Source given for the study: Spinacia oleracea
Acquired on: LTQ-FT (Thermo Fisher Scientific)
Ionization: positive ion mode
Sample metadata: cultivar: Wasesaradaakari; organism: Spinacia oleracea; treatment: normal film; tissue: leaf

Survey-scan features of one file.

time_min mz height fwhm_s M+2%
43.52 789.806 1.5e4 27 -
43.52 614.320 1.1e4 11 -
43.52 552.890 9.1e3 13 -
43.55 789.819 9.4e3 13 -
43.58 691.094 1.2e4 15 -
43.67 541.282 2.8e4 65 -
43.67 921.419 1.0e4 36 -
43.70 552.854 1.4e4 9 -
43.73 236.184 2.7e4 15 -
43.73 691.062 1.7e4 11 -
43.73 614.281 1.5e4 9 -
43.73 789.780 1.3e4 11 -
43.73 921.404 9.3e3 9 -
43.76 614.289 2.0e4 65 -
43.83 673.482 1.6e4 259 -
43.83 394.909 1.2e4 31 -
43.83 502.607 1.2e4 33 -
43.83 460.726 1.0e4 29 -
43.83 425.285 1.0e4 15 -
43.86 614.302 1.8e4 11 -
43.86 552.873 1.7e4 20 -
43.86 1382.112 1.2e4 42 -
43.88 552.882 1.3e4 13 -
43.88 394.918 9.5e3 13 -
43.88 502.620 9.1e3 9 -
43.92 744.556 1.4e4 362 -
43.95 789.819 1.2e4 15 -
43.95 381.036 9.9e3 35 -
43.95 921.451 9.3e3 18 -
43.98 691.092 2.1e4 11 -
43.98 502.614 1.3e4 9 -
43.98 394.912 1.3e4 16 -
43.98 425.290 1.1e4 11 -
43.98 517.338 1.0e4 11 -
44.01 716.580 2.0e4 257 -
44.04 308.001 2.1e4 14 -
44.07 236.184 2.4e4 22 -
44.07 691.066 1.9e4 22 -
44.07 789.792 1.5e4 48 -
44.07 552.856 1.4e4 18 -
